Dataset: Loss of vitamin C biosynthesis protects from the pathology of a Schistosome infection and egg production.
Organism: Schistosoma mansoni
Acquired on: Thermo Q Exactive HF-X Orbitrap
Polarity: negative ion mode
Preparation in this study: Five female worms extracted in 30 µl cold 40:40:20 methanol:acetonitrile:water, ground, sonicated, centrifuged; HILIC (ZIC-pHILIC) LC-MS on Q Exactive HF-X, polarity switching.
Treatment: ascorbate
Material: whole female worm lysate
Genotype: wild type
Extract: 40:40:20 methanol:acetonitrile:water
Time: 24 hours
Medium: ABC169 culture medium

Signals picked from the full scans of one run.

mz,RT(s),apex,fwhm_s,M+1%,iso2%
119.035,692,1.2e7,14,-,-
194.906,692,1.0e7,12,-,-
155.002,694,4.8e6,5,-,-
255.233,700,1.2e7,86,-,-
119.035,708,1.1e7,5,-,-
119.035,711,1.2e7,19,-,-
121.030,711,6.0e6,5,-,-
141.017,712,5.6e6,47,-,-
155.002,719,6.1e6,36,-,-
166.023,722,2.8e6,11,-,-
145.098,728,1.8e7,9,0,-
194.906,730,2.2e7,6,-,-
116.929,730,1.5e7,5,-,-
195.906,731,3.6e6,11,-,-
116.928,733,1.6e7,11,-,-
145.098,734,1.6e7,15,-,-
194.906,735,2.5e7,20,-,-
116.929,735,1.5e7,5,-,-
134.895,736,4.1e6,16,-,-
121.030,739,6.5e6,5,-,-
141.017,741,4.9e6,6,-,-
134.895,742,3.1e6,8,-,-
141.017,743,5.1e6,5,-,-
194.906,744,1.8e7,9,-,-
116.929,744,9.8e6,6,-,-
179.014,745,3.4e6,29,-,-
119.035,747,1.1e7,5,-,-
121.030,747,6.7e6,5,-,-
173.104,753,1.3e7,22,6,-
194.906,753,1.1e7,5,-,-
119.035,755,1.2e7,10,-,-
119.035,758,1.1e7,5,-,-
121.030,758,7.0e6,5,-,-
116.928,759,5.5e6,10,-,-
121.029,765,9.2e6,17,1,-
141.017,770,5.3e6,6,-,-
119.035,772,1.1e7,13,-,-
119.035,775,1.1e7,6,-,-
255.233,777,1.1e7,52,-,-
121.030,782,1.0e7,16,-,-
141.017,782,6.1e6,21,4,-
166.023,782,3.4e6,25,-,-
221.025,784,3.2e6,89,-,-
119.035,785,1.1e7,9,-,-
179.014,785,4.3e6,40,-,-
119.035,792,1.1e7,7,-,-
119.035,795,1.2e7,8,-,-
166.023,797,3.2e6,10,-,-
121.030,798,8.4e6,5,-,-
194.906,798,7.7e6,13,-,-
116.928,798,2.8e6,16,-,-
141.017,803,6.2e6,80,-,-
194.906,803,6.1e6,7,1,-
221.025,803,3.6e6,20,-,-
119.035,809,1.1e7,8,-,-
121.030,809,8.4e6,5,-,-
119.035,811,1.2e7,13,-,-
119.035,814,1.2e7,9,-,-
166.023,814,3.3e6,25,-,-
121.030,822,7.7e6,3,-,-
119.035,825,1.2e7,8,-,-
119.035,829,1.1e7,7,-,-
255.233,832,1.0e7,43,-,-
121.029,834,9.1e6,17,-,-
155.002,834,6.2e6,142,-,-
194.906,834,5.9e6,14,1,-
119.035,835,1.1e7,20,-,-
221.025,837,3.9e6,34,7,-
119.035,840,1.1e7,6,-,-
121.030,840,6.3e6,5,-,-
166.023,851,3.1e6,43,4,-
194.906,853,5.1e6,21,-,-
121.030,856,8.7e6,13,0,-
221.025,858,4.2e6,21,-,-
119.035,859,1.2e7,15,-,-
121.030,859,7.0e6,5,1,-
194.906,864,4.3e6,6,-,-
121.030,865,8.2e6,5,-,-
119.035,866,1.0e7,5,-,-
179.014,870,5.3e6,81,-,-
